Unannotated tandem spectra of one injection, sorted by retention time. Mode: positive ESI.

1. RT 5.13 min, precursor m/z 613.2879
125.096 [15], 171.096 [18], 215.135 [15], 227.059 [26], 245.070 [21], 263.079 [18], 265.167 [17], 283.086 [19], 366.199 [14], 425.184 [59], 425.234 [14], 426.180 [14], 443.184 [14], 453.177 [26], 454.186 [14], 455.179 [16], 611.341 [20], 613.293 [100]

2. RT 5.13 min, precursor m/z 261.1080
113.053 [19], 126.987 [16], 161.101 [27], 195.107 [22], 197.012 [10], 208.139 [19], 209.085 [19], 209.114 [20], 218.107 [20], 225.121 [16], 237.060 [10], 241.047 [20], 243.095 [14], 261.109 [100]

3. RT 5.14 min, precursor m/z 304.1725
113.059 [100], 113.103 [35], 130.999 [29], 163.109 [29], 166.072 [25], 171.102 [27], 189.041 [25], 211.100 [21], 228.101 [22], 246.129 [28], 267.139 [27], 285.072 [27], 285.243 [23], 291.133 [22], 291.680 [25], 295.139 [26], 301.098 [28], 302.256 [28]

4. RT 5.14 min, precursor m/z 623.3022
122.107 [31], 123.039 [29], 153.050 [29], 167.134 [29], 182.083 [30], 211.097 [45], 246.188 [34], 263.234 [31], 267.152 [29], 364.196 [33], 393.227 [42], 416.152 [29], 441.208 [31], 600.880 [31], 607.395 [35], 621.326 [54], 621.381 [34], 623.311 [100]

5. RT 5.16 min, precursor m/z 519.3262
123.039 [21], 123.079 [25], 133.097 [22], 161.060 [22], 191.108 [28], 208.064 [21], 213.174 [21], 258.132 [23], 259.205 [21], 277.235 [21], 293.195 [22], 361.199 [27], 370.204 [21], 382.247 [25], 388.173 [21], 393.179 [24], 517.303 [44], 519.327 [100]

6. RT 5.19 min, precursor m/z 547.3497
111.045 [26], 124.084 [32], 165.088 [37], 171.096 [31], 173.092 [29], 227.127 [25], 234.119 [30], 271.141 [34], 337.107 [26], 433.286 [30], 437.185 [27], 445.092 [26], 451.214 [38], 517.999 [26], 527.007 [36], 528.329 [27], 537.265 [28], 545.341 [100]

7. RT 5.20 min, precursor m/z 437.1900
101.066 [8], 125.062 [7], 164.049 [7], 225.097 [7], 249.069 [7], 251.125 [8], 261.120 [9], 292.157 [8], 315.185 [8], 317.168 [7], 328.197 [12], 340.670 [8], 417.254 [8], 434.684 [10], 435.191 [8], 435.236 [12], 435.272 [28], 437.195 [100]

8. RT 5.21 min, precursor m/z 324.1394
109.067 [32], 123.095 [18], 123.114 [17], 125.094 [21], 155.029 [22], 157.012 [21], 166.086 [19], 171.045 [19], 179.070 [23], 195.038 [18], 211.048 [22], 226.105 [21], 261.181 [19], 263.082 [22], 277.141 [20], 278.135 [29], 296.115 [18], 324.143 [100]

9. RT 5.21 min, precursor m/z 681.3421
135.083 [16], 160.054 [14], 184.071 [25], 227.124 [19], 245.156 [21], 249.145 [16], 267.123 [14], 313.156 [13], 374.165 [14], 377.060 [14], 388.161 [14], 437.194 [14], 437.222 [25], 627.312 [18], 643.407 [14], 679.369 [39], 679.376 [30], 681.347 [100]

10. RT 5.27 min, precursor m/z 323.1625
133.063 [16], 151.077 [27], 173.071 [19], 175.013 [21], 176.084 [34], 177.064 [21], 185.097 [30], 193.079 [16], 202.126 [15], 223.082 [15], 257.071 [16], 261.106 [16], 263.086 [16], 267.107 [16], 305.161 [25], 306.185 [17], 321.201 [28], 323.167 [100]

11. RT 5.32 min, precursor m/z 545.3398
95.087 [52], 105.071 [42], 109.100 [45], 213.157 [45], 247.155 [42], 277.143 [47], 319.151 [42], 324.180 [47], 335.213 [44], 342.204 [49], 368.153 [44], 371.261 [49], 372.157 [45], 387.229 [45], 434.664 [49], 487.263 [49], 487.308 [53], 543.330 [100]

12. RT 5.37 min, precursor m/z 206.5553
104.916 [13], 105.013 [14], 105.033 [100], 106.018 [9], 106.037 [12], 109.102 [13], 110.974 [9], 132.992 [10], 160.989 [17], 177.000 [10], 178.976 [8], 179.004 [18], 182.995 [8], 195.052 [14], 196.099 [11], 197.013 [18], 200.006 [10], 204.059 [13]

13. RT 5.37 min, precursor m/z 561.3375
120.091 [13], 149.053 [12], 163.101 [13], 227.127 [21], 257.074 [16], 295.201 [13], 321.667 [18], 322.070 [16], 331.256 [19], 353.671 [17], 359.218 [17], 371.208 [14], 378.181 [13], 394.175 [15], 445.259 [14], 463.272 [13], 554.293 [13], 561.338 [100]

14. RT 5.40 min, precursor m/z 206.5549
105.034 [100], 105.090 [14], 106.033 [12], 149.087 [11], 151.114 [16], 160.993 [38], 161.989 [11], 162.997 [10], 164.984 [9], 166.106 [16], 178.997 [29], 186.045 [19], 195.007 [10], 195.050 [25], 197.012 [82], 198.015 [16], 199.014 [12], 204.053 [13]

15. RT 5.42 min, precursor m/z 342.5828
93.072 [11], 105.034 [73], 106.036 [12], 107.087 [11], 149.059 [100], 151.114 [15], 182.971 [12], 183.097 [13], 216.994 [12], 231.008 [12], 237.155 [12], 238.998 [20], 267.012 [24], 269.014 [22], 283.024 [48], 283.085 [12], 285.031 [41], 319.146 [14]

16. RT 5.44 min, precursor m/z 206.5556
105.034 [100], 106.037 [8], 106.900 [5], 160.969 [8], 165.993 [8], 178.997 [21], 179.033 [10], 180.006 [5], 186.047 [10], 188.973 [7], 189.074 [8], 194.982 [8], 195.051 [26], 196.043 [9], 197.009 [31], 199.016 [5], 200.998 [6], 204.052 [13]

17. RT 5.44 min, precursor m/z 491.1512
105.033 [18], 149.063 [35], 160.992 [12], 197.016 [16], 247.165 [8], 249.042 [8], 261.181 [7], 332.134 [7], 332.652 [8], 334.096 [100], 336.098 [8], 345.069 [7], 365.198 [7], 371.081 [13], 377.176 [7], 389.093 [7], 411.179 [8], 475.098 [11]

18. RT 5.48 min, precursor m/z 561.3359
93.063 [13], 187.083 [13], 200.115 [16], 207.097 [13], 227.196 [13], 305.137 [13], 317.173 [16], 345.203 [30], 359.213 [19], 407.210 [13], 411.731 [13], 466.257 [13], 477.272 [14], 505.300 [15], 541.343 [16], 543.283 [14], 559.320 [27], 561.339 [100]

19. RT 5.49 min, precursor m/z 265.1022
91.053 [28], 113.058 [22], 131.002 [25], 137.125 [33], 141.078 [25], 155.064 [25], 163.144 [30], 168.067 [25], 218.943 [24], 221.046 [29], 221.126 [26], 228.173 [21], 247.080 [21], 247.130 [23], 247.180 [36], 249.181 [33], 263.079 [29], 265.106 [100]

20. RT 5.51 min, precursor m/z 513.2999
101.062 [35], 107.084 [30], 133.100 [26], 143.109 [28], 167.132 [26], 183.111 [35], 289.153 [30], 298.151 [31], 341.195 [45], 391.216 [29], 423.378 [28], 423.718 [29], 426.157 [29], 467.259 [65], 468.267 [54], 511.302 [30], 511.336 [39], 513.299 [100]

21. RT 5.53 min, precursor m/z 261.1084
113.060 [13], 135.102 [19], 142.092 [19], 145.013 [20], 150.137 [15], 163.157 [22], 179.072 [14], 205.081 [17], 224.085 [16], 227.172 [16], 233.081 [19], 237.118 [24], 249.119 [7], 251.024 [17], 253.079 [13], 261.111 [100]

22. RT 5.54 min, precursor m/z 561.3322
167.065 [38], 177.111 [44], 229.031 [38], 230.133 [40], 235.089 [49], 267.147 [52], 293.207 [55], 345.202 [100], 390.196 [51], 406.198 [46], 419.237 [61], 445.248 [39], 447.267 [48], 459.227 [39], 505.305 [54], 543.324 [40], 559.325 [66], 559.825 [44]

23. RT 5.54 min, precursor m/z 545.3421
89.059 [37], 111.045 [34], 201.153 [34], 229.113 [33], 252.117 [32], 277.175 [31], 284.168 [36], 290.085 [38], 305.224 [34], 317.175 [37], 401.232 [42], 429.264 [55], 435.303 [32], 487.304 [48], 509.310 [39], 527.347 [44], 543.327 [89], 545.337 [100]

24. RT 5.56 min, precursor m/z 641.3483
138.102 [26], 171.101 [30], 181.120 [23], 189.115 [43], 227.125 [100], 228.129 [33], 267.266 [22], 274.114 [22], 297.158 [22], 397.228 [38], 415.234 [36], 433.191 [23], 453.251 [48], 454.254 [48], 590.315 [28], 623.346 [24], 639.352 [35], 641.347 [23]

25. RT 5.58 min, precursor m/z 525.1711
99.046 [18], 121.066 [18], 125.099 [18], 127.115 [28], 165.089 [18], 167.142 [19], 229.128 [18], 289.189 [23], 339.145 [18], 381.240 [21], 386.730 [21], 425.183 [21], 429.250 [20], 443.313 [23], 452.192 [19], 493.247 [22], 523.330 [19], 525.170 [100]

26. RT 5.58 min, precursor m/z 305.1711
110.103 [17], 113.060 [100], 137.060 [16], 156.094 [13], 161.093 [15], 171.110 [14], 220.082 [17], 233.146 [13], 257.154 [13], 275.084 [19], 276.079 [13], 287.147 [29], 288.191 [13], 289.132 [15], 289.172 [29], 294.151 [23], 303.213 [16], 305.168 [58]

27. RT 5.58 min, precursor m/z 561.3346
96.090 [18], 203.104 [19], 207.106 [16], 227.126 [17], 231.121 [16], 245.138 [22], 279.055 [16], 305.215 [19], 317.212 [17], 371.243 [17], 372.172 [18], 373.329 [19], 419.241 [23], 501.285 [21], 511.344 [18], 558.307 [22], 559.319 [70], 561.341 [100]

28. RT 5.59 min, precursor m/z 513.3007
137.098 [24], 163.111 [27], 169.102 [22], 177.093 [22], 201.131 [22], 209.105 [24], 233.082 [33], 253.193 [24], 289.091 [28], 361.194 [22], 467.265 [100], 468.257 [42], 469.268 [29], 491.806 [24], 504.196 [22], 511.245 [24], 511.337 [43], 513.307 [89]

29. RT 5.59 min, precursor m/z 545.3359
93.071 [45], 141.131 [59], 192.115 [47], 211.146 [43], 231.119 [72], 245.121 [61], 257.154 [43], 265.108 [55], 287.130 [47], 335.214 [46], 387.181 [49], 390.192 [43], 405.188 [43], 429.264 [76], 488.301 [55], 529.305 [53], 543.292 [50], 543.328 [100]

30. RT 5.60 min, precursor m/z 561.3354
119.084 [22], 162.057 [22], 184.042 [22], 189.117 [38], 225.088 [20], 228.146 [20], 293.210 [31], 319.191 [27], 334.169 [21], 335.180 [25], 345.246 [25], 349.183 [22], 401.204 [23], 401.252 [29], 405.215 [21], 439.234 [23], 559.316 [24], 561.342 [100]

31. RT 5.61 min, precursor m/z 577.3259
189.123 [51], 201.043 [47], 233.151 [69], 248.117 [50], 262.934 [57], 263.166 [69], 293.066 [50], 333.208 [60], 337.104 [46], 359.197 [65], 361.200 [86], 391.310 [47], 404.213 [50], 531.800 [53], 557.325 [57], 574.314 [49], 575.220 [69], 575.323 [100]

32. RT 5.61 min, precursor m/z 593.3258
99.040 [28], 111.072 [32], 119.054 [33], 123.041 [39], 149.133 [25], 237.109 [27], 275.124 [90], 275.196 [28], 276.126 [31], 337.107 [57], 377.192 [29], 453.132 [26], 513.065 [27], 531.354 [28], 590.360 [33], 591.245 [37], 591.321 [72], 593.325 [100]

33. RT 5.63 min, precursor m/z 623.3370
145.101 [12], 167.936 [12], 173.098 [12], 180.089 [14], 287.137 [12], 305.175 [14], 309.162 [21], 325.353 [13], 337.102 [14], 341.267 [12], 368.187 [14], 435.213 [17], 435.238 [12], 451.336 [13], 620.283 [16], 621.350 [16], 621.425 [12], 623.346 [100]

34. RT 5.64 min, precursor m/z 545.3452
189.170 [25], 199.097 [37], 209.151 [25], 228.131 [26], 236.092 [25], 273.185 [28], 283.166 [29], 291.190 [32], 292.189 [27], 321.174 [29], 330.215 [26], 333.201 [25], 429.256 [40], 448.751 [27], 488.305 [29], 493.337 [28], 543.334 [100], 543.396 [28]

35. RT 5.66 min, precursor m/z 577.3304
177.092 [25], 183.100 [22], 185.127 [21], 246.141 [22], 253.073 [22], 263.144 [22], 275.129 [25], 277.144 [22], 303.154 [29], 316.165 [26], 358.258 [24], 387.157 [22], 417.257 [21], 419.256 [22], 449.202 [31], 547.743 [25], 575.344 [28], 577.329 [100]

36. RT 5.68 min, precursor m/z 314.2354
95.093 [37], 111.082 [31], 113.060 [42], 129.071 [37], 133.061 [31], 149.058 [100], 158.179 [30], 173.117 [53], 187.126 [30], 190.168 [36], 195.068 [35], 230.867 [41], 243.055 [32], 249.055 [30], 250.141 [32], 271.137 [33], 279.236 [34], 312.243 [33]

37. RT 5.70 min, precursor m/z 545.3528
209.114 [12], 210.097 [11], 329.211 [14], 337.107 [12], 347.228 [11], 355.219 [15], 383.186 [12], 385.243 [19], 403.247 [21], 406.242 [20], 419.224 [13], 429.264 [12], 487.295 [14], 503.330 [16], 530.349 [13], 534.826 [12], 543.323 [25], 545.361 [100]

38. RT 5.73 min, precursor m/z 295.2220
99.044 [33], 111.076 [34], 141.093 [30], 153.099 [32], 165.124 [33], 227.140 [34], 233.197 [39], 249.219 [33], 261.110 [46], 261.222 [32], 263.060 [32], 271.125 [43], 275.193 [45], 277.086 [36], 279.214 [49], 284.128 [39], 293.172 [62], 295.224 [100]

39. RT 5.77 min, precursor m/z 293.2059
112.038 [14], 113.062 [16], 123.117 [13], 125.095 [13], 173.095 [14], 183.098 [20], 197.118 [21], 202.044 [13], 215.185 [15], 239.174 [13], 248.080 [14], 253.035 [14], 253.121 [14], 257.160 [14], 275.199 [25], 276.198 [18], 284.195 [20], 293.210 [100]

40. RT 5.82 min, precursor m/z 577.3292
171.063 [37], 175.086 [42], 203.186 [35], 218.122 [38], 219.100 [48], 230.148 [38], 233.115 [35], 245.071 [36], 275.127 [100], 276.137 [35], 307.094 [61], 318.195 [35], 335.171 [36], 387.239 [36], 419.278 [38], 422.268 [38], 561.239 [36], 566.512 [39]

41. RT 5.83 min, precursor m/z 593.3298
161.058 [25], 191.101 [22], 195.104 [22], 275.126 [42], 279.118 [37], 281.135 [30], 298.133 [21], 325.238 [35], 351.211 [24], 378.224 [20], 447.752 [22], 458.736 [22], 477.234 [24], 559.830 [29], 567.726 [23], 591.340 [23], 591.410 [41], 593.330 [100]

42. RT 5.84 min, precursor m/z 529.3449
111.079 [24], 136.104 [20], 194.060 [21], 206.133 [22], 228.128 [22], 233.079 [22], 271.191 [22], 298.127 [27], 329.211 [22], 392.225 [24], 413.269 [29], 416.286 [22], 437.233 [21], 480.486 [29], 497.373 [20], 509.320 [22], 527.337 [30], 529.347 [100]

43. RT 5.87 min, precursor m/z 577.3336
81.064 [23], 155.087 [26], 191.144 [23], 217.085 [23], 273.142 [32], 275.126 [53], 291.235 [26], 320.229 [24], 323.172 [24], 361.217 [25], 367.138 [26], 371.239 [23], 387.243 [24], 416.018 [23], 447.276 [27], 525.057 [25], 575.323 [26], 577.336 [100]

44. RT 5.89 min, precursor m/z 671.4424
101.060 [17], 123.039 [15], 135.116 [16], 151.112 [22], 165.088 [16], 217.087 [16], 287.177 [16], 307.203 [24], 334.216 [15], 337.078 [14], 369.222 [15], 407.198 [14], 409.258 [18], 456.227 [19], 467.319 [29], 483.296 [19], 668.406 [22], 671.450 [100]

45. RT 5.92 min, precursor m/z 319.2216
83.087 [16], 106.072 [22], 111.068 [14], 113.062 [17], 150.066 [19], 163.078 [20], 174.066 [19], 247.220 [17], 253.212 [21], 256.056 [18], 273.204 [23], 296.101 [16], 299.162 [22], 301.211 [17], 302.213 [16], 307.161 [17], 317.210 [22], 319.223 [100]

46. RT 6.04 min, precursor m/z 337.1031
105.030 [17], 141.095 [14], 157.106 [16], 165.086 [12], 179.003 [16], 194.104 [12], 207.068 [12], 217.093 [14], 219.757 [20], 239.134 [23], 242.118 [21], 271.154 [12], 273.145 [14], 275.139 [14], 305.136 [17], 335.180 [28], 335.218 [20], 337.103 [100]

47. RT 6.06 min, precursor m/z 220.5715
93.068 [16], 105.033 [100], 106.039 [24], 106.057 [14], 113.060 [19], 160.989 [29], 164.077 [15], 175.115 [17], 179.000 [20], 179.998 [16], 182.973 [16], 197.009 [36], 201.185 [33], 209.065 [26], 210.068 [16], 215.022 [90], 215.152 [15], 218.073 [15]

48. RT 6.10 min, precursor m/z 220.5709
105.034 [100], 106.039 [31], 114.062 [13], 134.014 [25], 150.984 [15], 160.990 [30], 163.077 [20], 178.979 [14], 179.001 [31], 179.075 [13], 191.056 [21], 192.070 [20], 197.012 [29], 197.034 [14], 199.012 [23], 209.066 [21], 215.023 [68], 218.068 [20]

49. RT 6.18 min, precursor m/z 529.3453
131.063 [33], 133.088 [27], 143.106 [47], 158.961 [24], 177.109 [25], 225.096 [27], 247.104 [26], 313.020 [24], 327.204 [28], 344.236 [31], 345.203 [29], 370.244 [37], 388.246 [24], 413.266 [41], 471.308 [27], 509.255 [35], 527.329 [79], 529.347 [100]

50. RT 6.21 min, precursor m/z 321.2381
107.083 [9], 149.072 [10], 173.140 [10], 189.055 [7], 230.867 [8], 245.202 [12], 246.073 [10], 253.073 [7], 255.124 [12], 259.077 [9], 262.082 [9], 281.251 [10], 287.184 [10], 300.152 [9], 303.175 [9], 303.233 [18], 319.223 [13], 321.242 [100]

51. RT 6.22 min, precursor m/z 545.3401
89.058 [24], 120.053 [22], 121.105 [23], 133.086 [34], 163.076 [28], 177.113 [34], 312.219 [22], 329.208 [24], 335.222 [22], 353.177 [23], 353.222 [24], 383.463 [22], 407.200 [25], 447.777 [26], 450.263 [22], 522.314 [27], 543.307 [24], 545.341 [100]

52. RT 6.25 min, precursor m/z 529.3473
85.101 [17], 133.085 [26], 173.068 [16], 177.118 [16], 233.051 [18], 259.131 [18], 297.054 [17], 311.188 [18], 329.077 [17], 387.252 [20], 414.268 [29], 455.262 [21], 471.301 [21], 481.332 [16], 512.956 [19], 513.334 [18], 527.328 [45], 529.354 [100]

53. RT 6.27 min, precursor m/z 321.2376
95.085 [19], 137.102 [22], 185.165 [18], 192.109 [18], 209.013 [16], 239.124 [17], 241.152 [16], 251.109 [21], 256.107 [32], 257.140 [15], 279.191 [16], 293.164 [14], 302.152 [17], 303.160 [23], 303.237 [24], 304.187 [23], 319.221 [61], 321.240 [100]

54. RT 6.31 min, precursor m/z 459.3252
108.089 [11], 133.100 [16], 187.115 [12], 203.149 [16], 207.140 [16], 215.108 [13], 219.034 [11], 227.127 [12], 243.154 [12], 246.207 [13], 263.089 [12], 301.147 [16], 313.208 [15], 350.196 [12], 363.313 [16], 379.126 [13], 401.168 [12], 459.330 [100]

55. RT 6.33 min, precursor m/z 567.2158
95.083 [15], 149.092 [15], 219.143 [18], 229.161 [14], 241.137 [17], 269.174 [16], 281.142 [14], 299.083 [14], 317.242 [16], 331.176 [15], 348.122 [17], 387.137 [16], 409.193 [16], 423.226 [14], 495.269 [17], 547.319 [15], 565.218 [15], 567.221 [100]

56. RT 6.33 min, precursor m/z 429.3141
128.109 [9], 137.093 [9], 156.028 [8], 175.081 [9], 187.143 [7], 204.067 [7], 292.214 [7], 317.256 [9], 321.127 [8], 339.255 [7], 349.172 [7], 363.122 [9], 366.092 [7], 388.255 [8], 389.173 [7], 427.106 [11], 427.310 [13], 429.319 [100]

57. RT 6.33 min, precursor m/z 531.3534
75.045 [19], 143.110 [18], 149.131 [18], 181.114 [21], 227.123 [19], 231.064 [21], 305.189 [20], 329.203 [27], 377.678 [28], 391.195 [19], 392.212 [22], 414.267 [21], 415.246 [24], 466.257 [19], 469.332 [20], 501.252 [20], 529.350 [100], 529.813 [48]

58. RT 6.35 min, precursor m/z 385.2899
85.097 [15], 130.999 [12], 153.089 [14], 186.114 [16], 191.144 [14], 208.961 [14], 245.077 [16], 267.168 [12], 275.110 [18], 303.185 [11], 310.121 [17], 351.263 [11], 351.326 [11], 358.202 [14], 359.269 [10], 367.251 [12], 383.281 [18], 385.292 [100]

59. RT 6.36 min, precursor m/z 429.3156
125.062 [20], 154.106 [21], 165.088 [18], 189.134 [16], 211.146 [23], 221.147 [17], 259.089 [17], 268.182 [19], 271.187 [17], 271.227 [16], 331.223 [18], 383.237 [19], 397.241 [21], 400.889 [21], 414.297 [19], 420.290 [18], 427.229 [16], 429.318 [100]

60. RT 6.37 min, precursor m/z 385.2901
117.057 [18], 168.054 [18], 175.150 [17], 203.172 [13], 209.148 [12], 247.035 [12], 248.142 [14], 250.166 [14], 258.198 [17], 275.113 [16], 285.095 [14], 320.114 [12], 350.300 [12], 353.194 [16], 369.169 [16], 383.201 [11], 383.281 [17], 385.292 [100]

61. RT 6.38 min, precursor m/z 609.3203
93.032 [18], 123.042 [37], 201.170 [18], 223.093 [18], 239.109 [18], 279.161 [21], 289.192 [20], 309.245 [17], 319.105 [19], 337.204 [18], 365.246 [32], 376.332 [17], 451.327 [17], 489.314 [18], 517.177 [18], 606.428 [30], 607.374 [44], 609.318 [100]

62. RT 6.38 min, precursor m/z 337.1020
121.101 [9], 125.093 [12], 148.120 [13], 149.133 [12], 157.121 [17], 179.109 [13], 193.106 [10], 197.154 [10], 225.085 [10], 241.087 [14], 262.921 [10], 280.123 [10], 291.201 [14], 315.177 [11], 319.174 [13], 335.112 [9], 335.185 [19], 337.104 [100]

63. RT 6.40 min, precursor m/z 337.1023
95.083 [10], 97.098 [15], 109.075 [16], 138.134 [9], 162.095 [9], 177.084 [7], 183.167 [12], 221.022 [11], 227.088 [12], 237.062 [11], 269.105 [9], 273.098 [12], 297.208 [16], 317.171 [10], 321.241 [11], 335.200 [10], 335.272 [11], 337.104 [100]

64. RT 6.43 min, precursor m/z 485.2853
109.066 [15], 135.120 [21], 177.113 [15], 180.100 [16], 207.068 [18], 224.136 [15], 295.221 [16], 329.207 [86], 330.204 [22], 344.240 [17], 371.214 [21], 373.155 [16], 396.197 [18], 408.331 [17], 408.368 [18], 412.228 [17], 482.779 [22], 485.286 [100]

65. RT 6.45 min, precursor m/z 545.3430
95.085 [26], 125.095 [24], 133.084 [24], 147.080 [21], 246.138 [22], 247.114 [24], 249.147 [24], 251.118 [23], 297.834 [26], 319.228 [29], 329.212 [69], 403.249 [22], 404.718 [23], 472.253 [25], 507.015 [23], 530.369 [26], 543.336 [27], 545.348 [100]

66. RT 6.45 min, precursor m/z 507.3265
120.082 [9], 133.086 [9], 154.108 [10], 163.073 [9], 171.067 [9], 181.120 [9], 251.077 [9], 257.105 [8], 263.211 [9], 269.105 [8], 338.152 [9], 339.185 [9], 359.287 [8], 412.653 [9], 413.851 [10], 480.249 [9], 480.494 [10], 507.327 [100]

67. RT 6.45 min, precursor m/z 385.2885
147.054 [17], 158.089 [24], 163.119 [21], 199.063 [23], 209.050 [17], 227.052 [20], 230.144 [19], 243.179 [21], 255.132 [17], 312.225 [24], 332.180 [20], 334.696 [18], 339.372 [18], 374.229 [20], 374.696 [19], 381.184 [25], 383.103 [30], 385.292 [100]

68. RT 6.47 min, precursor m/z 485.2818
87.041 [33], 133.089 [33], 173.132 [44], 177.119 [34], 203.098 [43], 210.111 [35], 236.083 [43], 236.138 [37], 247.086 [37], 259.163 [35], 329.211 [100], 361.197 [37], 367.278 [39], 373.182 [39], 451.298 [45], 460.179 [46], 461.312 [48], 468.323 [40]

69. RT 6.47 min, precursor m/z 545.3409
91.057 [18], 171.115 [20], 253.038 [21], 279.218 [18], 329.208 [29], 333.172 [20], 347.202 [21], 353.193 [26], 386.228 [19], 387.214 [20], 421.057 [20], 458.267 [22], 460.363 [21], 472.197 [19], 526.326 [20], 537.847 [25], 543.325 [41], 545.348 [100]

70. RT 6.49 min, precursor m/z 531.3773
85.094 [9], 89.058 [10], 111.116 [10], 131.070 [11], 233.078 [15], 234.074 [11], 245.143 [10], 261.125 [10], 265.193 [9], 267.161 [10], 291.166 [13], 333.176 [13], 387.125 [9], 413.268 [20], 529.294 [14], 529.349 [41], 529.478 [10], 531.384 [100]

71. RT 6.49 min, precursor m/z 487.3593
133.085 [10], 165.093 [10], 175.071 [9], 205.130 [12], 211.792 [9], 247.133 [9], 251.084 [10], 257.160 [9], 263.128 [11], 291.163 [11], 330.211 [8], 343.233 [8], 358.250 [9], 361.257 [8], 477.360 [16], 485.291 [13], 485.348 [12], 487.359 [100]

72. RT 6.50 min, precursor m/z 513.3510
89.061 [21], 143.074 [21], 197.098 [16], 229.031 [15], 241.146 [18], 270.273 [20], 279.195 [18], 293.185 [15], 311.251 [19], 361.212 [18], 371.261 [16], 395.226 [18], 395.252 [20], 431.273 [16], 431.331 [18], 484.282 [15], 511.336 [28], 513.350 [100]

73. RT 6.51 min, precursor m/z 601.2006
97.068 [11], 127.113 [11], 133.086 [24], 233.082 [24], 234.084 [14], 287.160 [9], 303.112 [9], 333.245 [10], 340.144 [10], 381.094 [11], 388.153 [13], 389.260 [12], 394.317 [9], 415.248 [14], 447.334 [9], 479.167 [16], 583.435 [12], 601.201 [100]

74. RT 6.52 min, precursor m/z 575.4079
97.098 [7], 123.044 [10], 123.112 [7], 181.090 [6], 213.163 [10], 219.090 [7], 221.093 [8], 233.085 [8], 249.147 [12], 282.268 [7], 299.097 [7], 326.197 [7], 337.106 [9], 367.198 [7], 454.799 [7], 573.346 [10], 573.400 [19], 575.413 [100]

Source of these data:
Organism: Homo sapiens
Acquired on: maXis
Study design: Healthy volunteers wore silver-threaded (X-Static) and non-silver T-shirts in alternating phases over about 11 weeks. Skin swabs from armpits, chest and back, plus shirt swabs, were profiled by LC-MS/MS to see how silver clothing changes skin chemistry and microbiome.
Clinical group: healthy
Material: skin swab, lower back
Method: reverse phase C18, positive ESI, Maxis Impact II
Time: Week 4
Project: Lululemon clothes study
